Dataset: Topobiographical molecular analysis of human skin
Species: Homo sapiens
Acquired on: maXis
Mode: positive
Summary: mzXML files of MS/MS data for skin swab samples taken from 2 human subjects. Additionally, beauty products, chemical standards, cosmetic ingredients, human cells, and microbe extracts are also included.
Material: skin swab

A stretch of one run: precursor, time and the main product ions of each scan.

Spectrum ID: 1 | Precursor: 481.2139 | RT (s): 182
m/z,相対強度
97.067,13
122.035,11
137.058,100
146.032,8
149.058,9
194.074,10
197.060,14
209.020,8
211.077,9
222.068,17
225.089,8
227.069,8
249.093,14
277.085,10
285.113,15
286.118,13
297.111,19
298.117,12
307.116,8
315.120,14
319.091,9
321.093,9
401.150,8
421.166,22
422.164,12
442.175,8
478.267,9
479.233,11
//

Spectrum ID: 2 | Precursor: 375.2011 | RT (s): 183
m/z,相対強度
104.060,11
115.054,12
116.064,12
119.049,9
123.046,10
124.052,10
130.037,9
133.066,27
149.029,9
151.074,16
160.056,9
163.032,10
167.068,16
175.069,10
177.091,100
178.092,41
179.093,10
193.084,91
194.087,21
195.102,26
196.107,14
204.108,9
221.118,36
222.123,13
263.149,12
311.126,9
327.115,10
341.144,9
//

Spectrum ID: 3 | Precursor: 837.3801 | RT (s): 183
m/z,相対強度
110.069,10
145.066,15
146.075,10
167.069,44
173.060,40
190.065,21
191.066,12
205.086,36
217.086,30
235.098,28
236.103,18
253.127,9
265.106,81
266.111,20
296.114,10
299.091,12
308.101,15
315.088,32
315.125,11
330.112,43
331.116,20
351.114,12
369.134,12
383.157,20
401.160,100
402.163,26
418.160,11
419.169,19
//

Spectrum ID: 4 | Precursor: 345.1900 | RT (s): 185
m/z,相対強度
105.033,21
107.047,7
115.055,8
119.048,9
119.084,7
121.064,14
122.035,14
128.062,8
137.061,17
139.068,10
151.078,8
161.068,9
163.075,69
164.077,14
167.088,8
174.099,8
177.052,7
177.091,100
181.046,8
185.116,56
193.062,7
195.101,19
221.116,36
258.987,8
299.127,11
312.127,7
329.138,8
343.169,15
//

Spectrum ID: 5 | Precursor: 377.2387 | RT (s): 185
m/z,相対強度
93.044,6
97.103,13
101.093,6
107.062,7
110.104,7
111.081,7
125.096,7
126.105,5
135.113,10
137.061,12
143.106,5
149.052,6
150.065,12
163.042,6
165.072,7
171.101,66
179.069,6
189.112,100
190.112,8
191.115,6
199.084,7
211.173,14
231.049,7
231.134,6
248.138,84
290.102,6
312.132,6
375.186,8
//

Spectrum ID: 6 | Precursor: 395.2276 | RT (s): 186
m/z,相対強度
125.065,17
145.068,17
152.071,14
161.061,14
167.073,15
177.095,17
185.112,25
188.108,16
193.090,14
193.120,16
211.092,29
211.173,15
233.075,15
235.128,14
236.114,14
243.125,14
270.928,14
274.141,15
279.081,15
285.098,14
291.115,16
294.074,15
310.166,14
348.180,17
378.212,15
391.195,15
392.720,15
393.187,100
//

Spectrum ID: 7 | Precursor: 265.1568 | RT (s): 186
m/z,相対強度
111.047,31
115.056,38
117.075,31
123.087,31
128.064,21
147.044,30
149.965,33
155.059,36
155.112,41
164.115,36
173.059,34
176.082,34
191.105,30
197.061,44
205.083,92
209.118,100
214.112,33
218.087,43
219.092,31
222.057,33
227.061,25
229.135,38
231.052,31
245.069,75
247.087,31
249.144,31
263.120,31
//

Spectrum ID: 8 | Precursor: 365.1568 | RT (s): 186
m/z,相対強度
119.086,68
129.070,65
137.057,61
167.070,100
169.104,68
181.093,71
184.075,65
185.042,61
185.114,68
191.073,65
197.080,68
213.127,90
215.100,71
225.110,71
269.137,81
315.076,81
345.126,61
362.211,71
363.178,52
363.249,61
//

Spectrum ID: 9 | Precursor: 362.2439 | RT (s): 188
m/z,相対強度
102.068,13
105.031,49
120.077,12
124.091,11
133.084,35
137.059,11
146.096,22
155.098,17
163.075,100
164.077,35
164.107,13
165.079,11
167.071,11
175.095,22
177.114,27
178.114,11
179.119,11
194.995,11
199.055,11
199.125,32
209.155,11
221.137,35
243.151,11
244.153,11
250.084,11
268.101,13
318.199,12
360.144,11
//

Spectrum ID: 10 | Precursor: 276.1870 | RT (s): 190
m/z,相対強度
95.058,17
103.041,9
107.048,33
107.086,7
108.053,7
138.128,6
146.073,9
149.022,8
150.130,9
162.104,7
165.127,8
171.046,8
177.007,7
192.063,7
193.917,7
203.042,8
209.077,7
214.942,8
229.998,8
230.158,11
231.938,8
232.180,100
233.183,21
240.993,7
257.249,8
259.961,7
260.037,6
261.151,7
//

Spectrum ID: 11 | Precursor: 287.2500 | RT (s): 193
m/z,相対強度
114.063,6
123.081,7
127.113,10
145.097,8
152.982,6
158.113,7
159.076,8
184.169,100
185.172,18
189.162,8
201.186,6
202.116,7
203.107,6
209.158,8
214.986,6
224.217,5
251.141,8
253.088,10
259.003,6
268.166,8
268.261,8
270.208,7
271.120,6
272.120,6
285.276,11
//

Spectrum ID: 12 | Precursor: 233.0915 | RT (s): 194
m/z,相対強度
109.860,29
127.072,24
148.091,25
155.067,24
157.081,24
173.080,25
183.019,30
193.087,25
197.008,25
198.139,25
199.047,26
204.091,31
217.107,100
//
